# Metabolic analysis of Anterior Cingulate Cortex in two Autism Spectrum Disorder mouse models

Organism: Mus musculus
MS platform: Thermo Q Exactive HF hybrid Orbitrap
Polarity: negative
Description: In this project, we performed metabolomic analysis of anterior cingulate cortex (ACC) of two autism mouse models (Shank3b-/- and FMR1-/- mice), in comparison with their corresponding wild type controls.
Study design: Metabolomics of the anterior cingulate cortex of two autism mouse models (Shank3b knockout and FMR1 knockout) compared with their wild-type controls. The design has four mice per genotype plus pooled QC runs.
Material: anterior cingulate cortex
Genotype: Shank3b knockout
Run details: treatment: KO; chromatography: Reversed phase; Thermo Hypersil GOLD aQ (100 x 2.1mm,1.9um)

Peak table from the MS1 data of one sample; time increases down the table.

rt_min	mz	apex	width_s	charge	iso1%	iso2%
14.83	635.4564	3.3e5	5	-	-	-
14.83	1036.7985	2.8e5	4	-	-	-
14.83	432.2635	2.6e5	11	-	-	-
14.83	605.4648	2.4e5	5	-	-	-
14.83	115.0405	2.1e5	16	-	-	-
14.84	309.2425	1.0e6	7	-	-	-
14.84	628.4150	8.7e5	4	1	46	-
14.84	444.2445	3.9e5	15	-	-	-
14.84	201.8597	3.2e5	17	-	-	-
14.84	409.1679	3.0e5	7	-	-	-
14.84	174.0247	2.4e5	11	-	-	-
14.84	459.1379	2.3e5	15	-	-	-
14.84	177.0166	2.1e5	11	-	-	-
14.85	552.3322	3.4e5	8	-	-	-
14.85	763.3273	2.2e5	6	-	-	-
14.85	501.2698	1.9e5	4	-	-	-
14.87	293.2497	5.3e5	5	-	-	-
14.87	163.0404	1.9e5	4	-	-	-
14.87	129.0562	1.7e5	4	-	-	-
14.89	431.1551	4.9e5	7	-	-	-
14.90	596.3583	6.3e5	5	1	34	-
14.90	115.8995	3.4e5	9	-	-	-
14.90	489.2484	1.2e5	4	-	-	-
14.92	365.2377	1.1e6	9	-	-	-
14.92	776.5835	9.3e5	11	-	-	-
14.92	566.3474	4.0e5	6	-	-	-
14.92	556.3195	3.9e5	4	-	-	-
14.92	145.0916	2.1e5	4	-	-	-
14.94	302.2931	9.6e5	5	-	-	-
14.94	1038.8127	6.8e5	6	1	68	-
14.94	652.2941	5.6e5	5	-	-	-
14.94	391.2532	4.9e5	6	-	-	-
14.94	661.4733	4.6e5	4	-	-	-
14.94	435.1825	3.6e5	5	-	-	-
14.95	680.4464	7.4e5	5	-	-	-
14.95	342.2714	7.3e5	5	-	-	-
14.95	279.6204	7.2e5	8	-	-	-
14.95	902.6823	5.8e5	3	1	75	-
14.95	901.6807	4.6e5	3	-	-	-
14.95	277.9954	4.4e5	5	-	-	-
